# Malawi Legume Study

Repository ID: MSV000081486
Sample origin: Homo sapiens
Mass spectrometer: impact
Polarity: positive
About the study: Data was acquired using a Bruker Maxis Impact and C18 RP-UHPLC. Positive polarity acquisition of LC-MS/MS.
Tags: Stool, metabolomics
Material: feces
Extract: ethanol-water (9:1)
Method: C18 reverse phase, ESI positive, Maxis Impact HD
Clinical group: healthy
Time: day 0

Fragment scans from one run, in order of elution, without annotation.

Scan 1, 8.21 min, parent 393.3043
Ion m/z | 391.2142 | 377.3323 | 377.2636 | 373.2467 | 348.9440 | 342.2596 | 337.0975 | 300.8173 | 254.0630 | 250.2059 | 242.8310 | 208.8996 | 205.1042 | 190.9727 | 169.0401 | 162.0736 | 159.1214 | 151.0330 | 150.0249 | 149.0241 | 121.0325
norm. int. | 6 | 13 | 7 | 6 | 9 | 6 | 9 | 8 | 9 | 6 | 8 | 10 | 6 | 6 | 10 | 7 | 6 | 12 | 7 | 100 | 7

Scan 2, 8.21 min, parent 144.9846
Ion m/z | 144.9829 | 135.9701 | 133.9602 | 131.9645 | 123.9671 | 122.9686 | 122.1396 | 121.9684 | 119.9772 | 117.9584 | 104.0459 | 85.0394
norm. int. | 30 | 3 | 5 | 17 | 3 | 3 | 4 | 100 | 5 | 3 | 4 | 13

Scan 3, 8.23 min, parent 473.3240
Ion m/z | 473.3214 | 471.3318 | 471.2200 | 447.2103 | 418.2641 | 417.2653 | 363.1656 | 362.9248 | 362.2012 | 361.1973 | 360.9729 | 336.8448 | 306.1338 | 305.1282 | 257.8594 | 249.0700 | 207.1034 | 173.0406 | 147.1222 | 133.0691 | 111.0810 | 85.0299
norm. int. | 100 | 25 | 7 | 4 | 15 | 37 | 6 | 5 | 15 | 72 | 5 | 5 | 8 | 31 | 5 | 50 | 5 | 5 | 6 | 5 | 4 | 5

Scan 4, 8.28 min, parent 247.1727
Ion m/z | 205.0887 | 182.0838 | 165.1138 | 165.0869 | 149.1078 | 148.0899 | 137.1345 | 125.0925 | 125.0709 | 124.0858 | 124.0436 | 117.0567 | 83.0582
norm. int. | 7 | 8 | 7 | 5 | 7 | 7 | 8 | 16 | 8 | 100 | 14 | 7 | 8

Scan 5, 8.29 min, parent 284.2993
Ion m/z | 284.2990 | 282.2054 | 267.2752 | 256.1251 | 248.7209 | 246.1974 | 239.0996 | 226.1396 | 203.1703 | 200.2034 | 173.0582 | 158.9677 | 156.1771 | 125.0966 | 90.9766 | 88.9645 | 85.1002 | 83.0875 | 80.9495
norm. int. | 100 | 3 | 2 | 2 | 4 | 2 | 2 | 3 | 2 | 2 | 2 | 2 | 4 | 3 | 6 | 2 | 3 | 4 | 3

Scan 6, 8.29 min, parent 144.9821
Ion m/z | 144.9840 | 133.9610 | 131.9643 | 123.9745 | 121.9675 | 104.0457 | 100.0794
norm. int. | 34 | 3 | 14 | 4 | 100 | 7 | 3

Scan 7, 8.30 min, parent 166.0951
Ion m/z | 150.1082 | 149.0961 | 149.0783 | 148.0869 | 139.0914 | 125.0754 | 125.0573 | 124.0875 | 121.1018 | 115.9624 | 110.0823 | 109.0760 | 108.0675 | 107.0624 | 86.0617 | 85.0495 | 84.0452 | 83.0629 | 82.9428 | 81.0441
norm. int. | 4 | 4 | 5 | 6 | 5 | 9 | 3 | 100 | 2 | 3 | 3 | 4 | 2 | 3 | 4 | 4 | 7 | 6 | 4 | 5

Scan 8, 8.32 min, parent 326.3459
Ion m/z | 326.3462 | 324.3412 | 324.2553 | 308.1958 | 296.1552 | 288.1389 | 285.3052 | 284.2924 | 283.3226 | 281.9895 | 279.9083 | 236.8917 | 223.0981 | 221.2308 | 199.0663 | 197.0838 | 175.0147 | 162.9085 | 158.9664 | 125.0603 | 90.9791 | 79.0166
norm. int. | 100 | 10 | 5 | 6 | 5 | 7 | 5 | 14 | 5 | 6 | 6 | 6 | 8 | 5 | 6 | 7 | 6 | 5 | 5 | 6 | 7 | 5

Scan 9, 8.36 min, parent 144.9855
Ion m/z | 144.9845 | 131.9636 | 123.9645 | 121.9669 | 121.9392 | 119.9806 | 119.9687 | 104.0472 | 103.0431 | 99.0404 | 86.0439 | 85.0392
norm. int. | 22 | 16 | 3 | 100 | 3 | 3 | 3 | 9 | 3 | 3 | 2 | 3

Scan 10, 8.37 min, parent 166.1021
Ion m/z | 166.1002 | 150.0689 | 149.0838 | 148.0912 | 139.0489 | 138.1046 | 137.0595 | 127.0809 | 125.0792 | 124.0880 | 110.0708 | 97.0781 | 84.0316 | 82.9783
norm. int. | 100 | 3 | 3 | 12 | 4 | 3 | 4 | 2 | 8 | 88 | 3 | 3 | 4 | 4

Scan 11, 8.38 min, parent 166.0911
Ion m/z | 149.0903 | 149.0531 | 148.0866 | 145.0850 | 139.0997 | 127.0370 | 125.0724 | 124.0875 | 123.0836 | 121.0761 | 109.0398 | 109.0015 | 107.0638 | 85.0396 | 83.0610
norm. int. | 3 | 3 | 15 | 4 | 3 | 3 | 8 | 100 | 3 | 3 | 3 | 3 | 3 | 4 | 4

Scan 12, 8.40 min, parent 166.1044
Ion m/z | 166.1004 | 150.0724 | 149.0954 | 149.0600 | 148.0874 | 137.0725 | 125.0826 | 124.0885 | 124.0650 | 124.0489 | 123.0913 | 85.0762 | 83.0617 | 81.0452
norm. int. | 100 | 3 | 3 | 3 | 15 | 2 | 11 | 83 | 3 | 2 | 2 | 2 | 3 | 4

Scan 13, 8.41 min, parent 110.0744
Ion m/z | 110.0732 | 107.0126 | 106.0166 | 97.0126 | 88.0041 | 87.9124
norm. int. | 100 | 9 | 65 | 45 | 10 | 12

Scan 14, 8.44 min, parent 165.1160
Ion m/z | 165.1152 | 152.9991 | 148.0939 | 125.0821 | 124.0879 | 122.0702 | 108.0092 | 107.0628 | 81.0449
norm. int. | 49 | 5 | 8 | 13 | 100 | 8 | 5 | 11 | 6

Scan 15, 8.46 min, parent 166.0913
Ion m/z | 150.0704 | 148.0890 | 126.0777 | 125.0804 | 124.0883 | 124.0606 | 120.0587 | 85.0311 | 84.0636 | 84.0477 | 81.0396
norm. int. | 3 | 10 | 5 | 16 | 100 | 4 | 2 | 2 | 4 | 4 | 3

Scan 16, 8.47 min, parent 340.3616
Ion m/z | 340.3596 | 338.3393 | 338.1075 | 338.0205 | 337.2030 | 328.7544 | 303.3020 | 298.3109 | 296.3288 | 295.1169 | 294.1217 | 253.1457 | 216.8137 | 191.0633 | 185.1028 | 184.8926 | 179.9702 | 170.0277 | 163.0764 | 135.1095 | 88.0702 | 83.0872
norm. int. | 100 | 2 | 30 | 2 | 2 | 2 | 2 | 2 | 1 | 2 | 2 | 3 | 2 | 3 | 2 | 2 | 2 | 2 | 5 | 2 | 1 | 2

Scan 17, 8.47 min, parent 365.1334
Ion m/z | 365.1378 | 363.1721 | 346.3106 | 326.1378 | 310.1307 | 295.9809 | 252.8932 | 243.1009 | 237.0278 | 229.0698 | 228.9590 | 226.9516 | 222.9070 | 216.9255 | 185.8835 | 162.9920 | 159.9636 | 158.9645 | 151.0782 | 123.0394 | 113.0636 | 90.9769
norm. int. | 100 | 7 | 3 | 3 | 3 | 3 | 3 | 3 | 3 | 3 | 3 | 9 | 3 | 2 | 4 | 2 | 2 | 13 | 4 | 3 | 3 | 2

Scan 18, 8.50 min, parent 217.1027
Ion m/z | 217.1038 | 199.1038 | 193.0043 | 174.0766 | 159.0870 | 135.9237 | 123.0778 | 90.9732 | 80.9443
norm. int. | 100 | 7 | 7 | 8 | 6 | 6 | 5 | 9 | 29

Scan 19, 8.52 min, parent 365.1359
Ion m/z | 365.1332 | 363.3003 | 346.2652 | 309.1841 | 252.8606 | 237.1136 | 226.9516 | 223.1115 | 203.0476 | 200.8949 | 184.8878 | 173.0971 | 170.0289 | 163.0917 | 162.9967 | 158.9634 | 151.0944 | 145.0644 | 103.9432 | 90.9767 | 82.9375
norm. int. | 100 | 3 | 3 | 3 | 3 | 4 | 3 | 5 | 3 | 3 | 11 | 3 | 4 | 4 | 3 | 14 | 4 | 4 | 3 | 15 | 3

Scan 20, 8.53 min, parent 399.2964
Ion m/z | 397.3099 | 368.0016 | 353.2275 | 352.9169 | 352.8452 | 336.8029 | 298.1776 | 283.1273 | 278.1404 | 270.9769 | 263.8734 | 226.9643 | 209.0801 | 191.0199 | 189.9188 | 189.1162 | 184.8845 | 147.1176 | 129.0655 | 115.9618 | 101.0724
norm. int. | 100 | 46 | 33 | 33 | 48 | 33 | 71 | 52 | 60 | 46 | 38 | 48 | 58 | 54 | 40 | 40 | 38 | 38 | 35 | 62 | 79

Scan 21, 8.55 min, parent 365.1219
Ion m/z | 363.1691 | 347.3096 | 335.0507 | 319.1014 | 304.9519 | 301.9039 | 294.0495 | 265.1080 | 253.9259 | 253.8848 | 226.9527 | 218.9143 | 217.0798 | 186.8797 | 185.8880 | 184.8898 | 158.9610 | 149.0545 | 129.9913 | 123.0478 | 90.9765
norm. int. | 37 | 29 | 23 | 20 | 31 | 30 | 22 | 29 | 25 | 25 | 87 | 23 | 23 | 23 | 25 | 36 | 100 | 24 | 30 | 28 | 64

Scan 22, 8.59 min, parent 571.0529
Ion m/z | 571.0542 | 569.4460 | 569.2908 | 569.2618 | 568.5670 | 568.4122 | 545.3946 | 528.8892 | 337.1100 | 314.9293 | 312.3256 | 308.1895 | 268.2400 | 226.9448 | 186.1258 | 184.8815 | 170.0257 | 123.1077 | 117.0895 | 105.0129 | 87.9812 | 81.0243
norm. int. | 100 | 13 | 8 | 11 | 14 | 16 | 8 | 8 | 13 | 8 | 8 | 8 | 8 | 10 | 11 | 10 | 11 | 8 | 16 | 9 | 11 | 8

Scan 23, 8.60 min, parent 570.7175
Ion m/z | 570.7211 | 568.5873 | 568.5599 | 568.4067 | 421.8113 | 371.7241 | 344.8966 | 291.2220 | 282.2771 | 273.1938 | 267.8430 | 247.8297 | 246.8386 | 233.1764 | 227.9663 | 226.9494 | 211.0475 | 184.8885 | 175.1303 | 117.0889 | 82.0312 | 81.0314
norm. int. | 100 | 13 | 9 | 10 | 7 | 7 | 7 | 8 | 13 | 13 | 7 | 7 | 7 | 11 | 8 | 7 | 7 | 12 | 10 | 16 | 10 | 14

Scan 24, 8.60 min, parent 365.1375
Ion m/z | 365.1347 | 363.1664 | 348.0829 | 348.0001 | 329.2754 | 319.1638 | 311.1487 | 294.9409 | 270.8760 | 252.8690 | 251.1066 | 237.1297 | 226.9454 | 202.0156 | 200.8584 | 184.8890 | 184.8230 | 181.0847 | 158.9626 | 134.9068 | 90.9800 | 82.9403
norm. int. | 100 | 6 | 5 | 4 | 5 | 5 | 3 | 4 | 5 | 5 | 3 | 8 | 8 | 4 | 5 | 18 | 6 | 5 | 8 | 3 | 9 | 3

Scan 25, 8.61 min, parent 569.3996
Ion m/z | 566.5591 | 560.2841 | 543.8871 | 512.2413 | 461.3684 | 409.2731 | 346.8149 | 313.2065 | 311.3109 | 305.9514 | 301.3088 | 300.2869 | 273.1848 | 233.8640 | 226.9461 | 204.1500 | 190.9965 | 184.8935 | 175.1335 | 167.0259 | 121.1041 | 117.0923
norm. int. | 98 | 65 | 91 | 100 | 54 | 59 | 85 | 57 | 93 | 74 | 57 | 56 | 94 | 63 | 91 | 54 | 59 | 70 | 83 | 56 | 74 | 56

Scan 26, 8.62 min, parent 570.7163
Ion m/z | 570.7226 | 568.5655 | 568.4139 | 564.5501 | 563.5490 | 433.2010 | 378.7885 | 371.7383 | 331.2270 | 300.2917 | 282.2785 | 273.1868 | 244.1749 | 233.1678 | 215.1441 | 204.1608 | 198.1308 | 191.0273 | 186.1266 | 175.1325 | 117.0905 | 81.0316
norm. int. | 100 | 10 | 4 | 5 | 4 | 4 | 4 | 4 | 4 | 8 | 6 | 7 | 8 | 4 | 10 | 4 | 6 | 4 | 8 | 9 | 20 | 12

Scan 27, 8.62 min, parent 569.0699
Ion m/z | 567.2894 | 566.0265 | 563.7361 | 553.4338 | 526.9692 | 371.2317 | 313.7048 | 282.2814 | 228.8250 | 217.0910 | 215.1395 | 195.9689 | 191.1033 | 175.1373 | 157.0854
norm. int. | 43 | 59 | 41 | 57 | 49 | 43 | 62 | 100 | 56 | 74 | 44 | 69 | 41 | 89 | 46

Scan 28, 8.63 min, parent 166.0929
Ion m/z | 150.0648 | 148.0885 | 125.0848 | 124.0864 | 120.0760 | 107.0560 | 85.0390 | 83.0636
norm. int. | 2 | 6 | 8 | 100 | 2 | 6 | 3 | 2

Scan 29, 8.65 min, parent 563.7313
Ion m/z | 561.5270 | 561.3835 | 561.3231 | 560.5146 | 399.2303 | 381.9045 | 361.2550 | 310.3107 | 310.2462 | 308.8020 | 302.2088 | 284.8626 | 284.8160 | 244.1711 | 229.1182 | 184.8922 | 169.0458 | 168.0402 | 158.9623 | 151.0191 | 117.0900 | 115.0754
norm. int. | 10 | 19 | 100 | 12 | 9 | 8 | 8 | 10 | 8 | 8 | 8 | 7 | 9 | 10 | 7 | 11 | 7 | 7 | 11 | 7 | 28 | 14

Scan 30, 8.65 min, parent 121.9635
Ion m/z | 121.9633 | 110.0124 | 107.9494 | 82.0652
norm. int. | 100 | 18 | 9 | 13

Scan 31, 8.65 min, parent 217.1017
Ion m/z | 188.1049 | 187.0932 | 174.1011 | 171.0463 | 145.0189 | 133.9161 | 124.0906 | 90.9739 | 80.9489
norm. int. | 43 | 47 | 57 | 43 | 64 | 47 | 77 | 45 | 100

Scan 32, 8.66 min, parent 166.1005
Ion m/z | 166.0988 | 149.0687 | 148.0889 | 144.0065 | 136.1229 | 125.0780 | 124.0864 | 124.0520 | 121.0759 | 108.0605 | 107.0623 | 85.0413 | 84.0818 | 84.0418
norm. int. | 100 | 2 | 13 | 2 | 3 | 8 | 88 | 2 | 2 | 3 | 3 | 3 | 2 | 3

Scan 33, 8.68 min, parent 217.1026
Ion m/z | 217.1045 | 201.1237 | 191.0927 | 177.1349 | 176.0908 | 175.0922 | 157.0874 | 156.0804 | 153.1310 | 150.1019 | 116.9675 | 115.0841 | 90.9739 | 80.9458
norm. int. | 100 | 6 | 7 | 6 | 6 | 6 | 6 | 6 | 10 | 9 | 8 | 7 | 11 | 7

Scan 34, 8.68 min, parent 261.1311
Ion m/z | 261.1324 | 259.1274 | 256.8840 | 218.1309 | 207.1074 | 205.1064 | 204.1177 | 202.1321 | 191.1011 | 191.0698 | 162.1034 | 151.0538 | 148.1077 | 148.0120 | 126.0085 | 123.0815 | 90.9757
norm. int. | 100 | 10 | 6 | 8 | 11 | 8 | 8 | 7 | 9 | 7 | 6 | 7 | 5 | 8 | 7 | 7 | 7

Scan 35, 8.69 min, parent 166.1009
Ion m/z | 166.0974 | 148.0892 | 126.0628 | 125.0727 | 125.0512 | 125.0226 | 124.0860 | 120.9645 | 107.0602 | 85.0388 | 84.0425 | 83.0567 | 81.0431
norm. int. | 100 | 5 | 2 | 15 | 3 | 2 | 71 | 2 | 4 | 2 | 5 | 2 | 2

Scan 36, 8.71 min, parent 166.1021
Ion m/z | 149.0894 | 148.0875 | 138.1053 | 128.0443 | 126.0663 | 125.0733 | 124.0871 | 118.9707 | 84.0439 | 81.0679
norm. int. | 2 | 5 | 2 | 2 | 2 | 9 | 100 | 2 | 5 | 2

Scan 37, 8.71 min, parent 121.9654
Ion m/z | 121.9640 | 119.0089
norm. int. | 100 | 11

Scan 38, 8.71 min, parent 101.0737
Ion m/z | 98.9986 | 83.0846
norm. int. | 34 | 100

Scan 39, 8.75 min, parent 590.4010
Ion m/z | 590.3993 | 588.8826 | 588.5497 | 588.3900 | 587.5480 | 585.7620 | 506.6707 | 455.7542 | 420.8788 | 328.8273 | 310.3151 | 282.8142 | 273.1892 | 267.1775 | 247.8293 | 244.1615 | 215.1430 | 189.1298 | 186.1283 | 184.8911 | 117.0907 | 81.0323
norm. int. | 47 | 7 | 53 | 17 | 100 | 5 | 4 | 4 | 4 | 4 | 5 | 4 | 7 | 4 | 6 | 8 | 4 | 4 | 7 | 7 | 12 | 5

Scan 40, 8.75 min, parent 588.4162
Ion m/z | 586.0635 | 585.9256 | 585.4683 | 477.2688 | 438.2918 | 322.2127 | 312.2193 | 299.1360 | 291.2258 | 276.9398 | 267.1769 | 244.1509 | 216.9224 | 186.1235 | 184.8853 | 175.1305 | 157.1014 | 157.0737 | 125.9679 | 117.0908 | 87.0451 | 81.0300
norm. int. | 53 | 41 | 43 | 50 | 45 | 41 | 46 | 45 | 49 | 39 | 49 | 41 | 68 | 67 | 54 | 74 | 45 | 53 | 45 | 97 | 45 | 100

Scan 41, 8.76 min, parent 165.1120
Ion m/z | 165.1090 | 163.1037 | 163.0943 | 149.0780 | 148.0869 | 137.0699 | 125.0816 | 124.0862 | 123.0899 | 123.0681 | 107.0832 | 107.0590 | 85.0785 | 84.0433 | 82.0640
norm. int. | 57 | 9 | 7 | 5 | 26 | 5 | 9 | 100 | 5 | 4 | 6 | 23 | 7 | 6 | 7

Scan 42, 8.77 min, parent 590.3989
Ion m/z | 590.4003 | 588.8892 | 588.5496 | 588.3813 | 588.3305 | 587.5480 | 587.4119 | 550.0829 | 466.3959 | 459.8716 | 418.1422 | 371.2421 | 326.2419 | 310.3178 | 302.2055 | 282.1981 | 252.8712 | 247.8305 | 244.1390 | 186.1215 | 118.0906 | 117.0923
norm. int. | 100 | 7 | 37 | 8 | 5 | 81 | 8 | 5 | 5 | 5 | 5 | 6 | 6 | 5 | 7 | 5 | 5 | 6 | 5 | 12 | 7 | 17

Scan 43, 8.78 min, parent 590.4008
Ion m/z | 590.4008 | 588.8872 | 588.5555 | 588.4702 | 588.4006 | 587.5500 | 587.4882 | 547.2750 | 389.2435 | 298.8765 | 287.1916 | 267.1739 | 264.2666 | 244.1651 | 226.9463 | 215.1463 | 184.8864 | 175.1341 | 147.0146 | 117.0902 | 101.0801 | 81.0302
norm. int. | 97 | 5 | 57 | 5 | 11 | 100 | 8 | 3 | 6 | 4 | 7 | 5 | 4 | 4 | 4 | 5 | 4 | 8 | 4 | 15 | 3 | 10

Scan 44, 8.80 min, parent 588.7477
Ion m/z | 586.4803 | 585.4656 | 583.4152 | 380.1428 | 352.8079 | 313.2005 | 310.3017 | 302.2198 | 271.1468 | 267.1749 | 248.1585 | 247.8263 | 244.1658 | 235.9581 | 226.9500 | 175.1337 | 157.0975 | 117.0936 | 115.0759 | 81.0326
norm. int. | 33 | 59 | 34 | 33 | 34 | 37 | 45 | 48 | 35 | 55 | 41 | 51 | 45 | 33 | 36 | 54 | 34 | 100 | 54 | 34

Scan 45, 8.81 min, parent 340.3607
Ion m/z | 340.3558 | 338.3427 | 338.1657 | 338.1031 | 284.8109 | 265.2632 | 255.0473 | 239.0834 | 211.0597 | 179.1429 | 137.0534 | 135.0048 | 84.0869 | 80.9489
norm. int. | 100 | 7 | 6 | 39 | 7 | 8 | 9 | 7 | 10 | 6 | 11 | 18 | 6 | 16

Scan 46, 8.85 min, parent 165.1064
Ion m/z | 163.1008 | 149.0817 | 148.0865 | 135.0750 | 125.0922 | 124.0865 | 123.9808 | 123.0911 | 121.0878 | 109.0730 | 107.0608 | 96.8750 | 84.0462
norm. int. | 5 | 4 | 19 | 3 | 6 | 100 | 6 | 5 | 5 | 4 | 15 | 5 | 4

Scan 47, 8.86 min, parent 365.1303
Ion m/z | 365.1343 | 363.2639 | 363.1260 | 305.1404 | 298.3413 | 295.8859 | 293.1254 | 274.1463 | 252.8621 | 245.1339 | 226.9458 | 200.0759 | 191.0228 | 186.8999 | 184.8875 | 175.9499 | 160.9636 | 158.9657 | 149.1235 | 135.1044 | 90.9766 | 80.9469
norm. int. | 100 | 3 | 3 | 3 | 2 | 3 | 3 | 2 | 3 | 3 | 11 | 4 | 3 | 3 | 8 | 2 | 3 | 4 | 5 | 2 | 2 | 2

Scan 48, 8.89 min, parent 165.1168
Ion m/z | 150.0636 | 149.0814 | 148.0868 | 148.0656 | 125.0928 | 124.0865 | 122.0718 | 85.0358 | 84.0576 | 83.0573
norm. int. | 3 | 3 | 11 | 3 | 5 | 100 | 2 | 3 | 4 | 9

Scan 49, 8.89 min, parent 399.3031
Ion m/z | 399.3065 | 397.3246 | 397.1981 | 383.8894 | 382.4209 | 357.9486 | 357.1717 | 333.1484 | 328.0768 | 317.1036 | 314.9681 | 309.8846 | 239.0913 | 194.0892 | 184.8888 | 183.0615 | 175.0403 | 162.9934 | 147.0228 | 143.1035 | 140.0730 | 104.0065
norm. int. | 100 | 7 | 4 | 8 | 4 | 5 | 6 | 6 | 4 | 4 | 6 | 4 | 7 | 5 | 23 | 4 | 5 | 4 | 4 | 8 | 6 | 7

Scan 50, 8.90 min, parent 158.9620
Ion m/z | 128.9626 | 98.0965 | 90.9767
norm. int. | 7 | 7 | 100

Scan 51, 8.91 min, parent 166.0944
Ion m/z | 166.0974 | 151.0477 | 149.0774 | 148.0871 | 125.0877 | 125.0722 | 124.0860 | 109.0602 | 109.0391 | 108.0643 | 83.0575 | 80.0492
norm. int. | 91 | 2 | 5 | 4 | 5 | 3 | 100 | 3 | 3 | 6 | 3 | 3

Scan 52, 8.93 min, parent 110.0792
Ion m/z | 106.0084 | 97.0060 | 88.0067 | 83.0601 | 82.9824
norm. int. | 32 | 100 | 27 | 52 | 24

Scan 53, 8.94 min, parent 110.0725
Ion m/z | 110.0712 | 96.9942 | 88.0017
norm. int. | 100 | 10 | 8

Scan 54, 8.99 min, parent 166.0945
Ion m/z | 166.0972 | 148.1164 | 148.0856 | 126.0679 | 125.0853 | 125.0695 | 124.0869 | 108.0859 | 86.0559 | 84.0438 | 81.0433 | 75.9076
norm. int. | 100 | 2 | 9 | 2 | 7 | 7 | 67 | 2 | 1 | 3 | 2 | 2

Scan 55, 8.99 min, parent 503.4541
Ion m/z | 503.4501 | 501.4086 | 501.3272 | 501.1600 | 438.9654 | 435.2015 | 434.9904 | 389.9057 | 388.8698 | 368.9912 | 365.1345 | 327.0411 | 320.8644 | 304.8219 | 299.1449 | 282.1551 | 278.1104 | 252.8719 | 208.8909 | 184.8880 | 166.0556 | 104.0044
norm. int. | 100 | 24 | 21 | 18 | 19 | 17 | 24 | 19 | 14 | 16 | 24 | 13 | 82 | 12 | 22 | 15 | 12 | 15 | 16 | 27 | 13 | 14

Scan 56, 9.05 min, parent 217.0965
Ion m/z | 188.1139 | 171.0236 | 157.0650 | 135.0950 | 134.0701 | 113.0703 | 90.9772 | 90.9580 | 80.9474
norm. int. | 38 | 21 | 28 | 17 | 21 | 17 | 16 | 20 | 100

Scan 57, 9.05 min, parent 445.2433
Ion m/z | 445.2413 | 443.3345 | 443.2870 | 443.2185 | 379.1732 | 336.3096 | 333.1154 | 331.8582 | 323.1822 | 316.9771 | 310.8171 | 285.2365 | 284.7939 | 263.9616 | 216.9215 | 205.0776 | 184.8868 | 161.0064 | 148.9400 | 97.0616 | 90.9758 | 85.1047
norm. int. | 100 | 58 | 15 | 7 | 7 | 7 | 8 | 11 | 5 | 6 | 8 | 6 | 7 | 10 | 6 | 7 | 9 | 7 | 6 | 5 | 5 | 6

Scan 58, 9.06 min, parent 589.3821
Ion m/z | 589.3864 | 587.8503 | 587.6707 | 587.5474 | 586.5681 | 586.3897 | 585.2592 | 575.0443 | 558.6594 | 310.3093 | 257.1310 | 216.8875 | 203.1299 | 200.1233 | 184.8875 | 179.1085 | 175.1154 | 168.0751 | 145.0836 | 90.9735 | 87.0436 | 82.9439
norm. int. | 12 | 2 | 3 | 100 | 4 | 3 | 3 | 3 | 3 | 5 | 3 | 3 | 5 | 7 | 8 | 3 | 2 | 3 | 3 | 3 | 5 | 5

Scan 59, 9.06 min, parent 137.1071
Ion m/z | 137.1054 | 119.0610 | 109.0744 | 95.0437
norm. int. | 100 | 10 | 8 | 10

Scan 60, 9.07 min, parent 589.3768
Ion m/z | 587.5483 | 549.0613 | 494.8935 | 371.2361 | 354.8990 | 341.1908 | 337.1095 | 297.1210 | 291.2206 | 261.1663 | 258.1662 | 226.9491 | 206.1363 | 185.1170 | 177.1202 | 173.2110 | 168.0450 | 133.1034 | 87.0430
norm. int. | 100 | 2 | 3 | 2 | 2 | 2 | 2 | 2 | 2 | 3 | 3 | 3 | 2 | 2 | 3 | 2 | 2 | 2 | 4
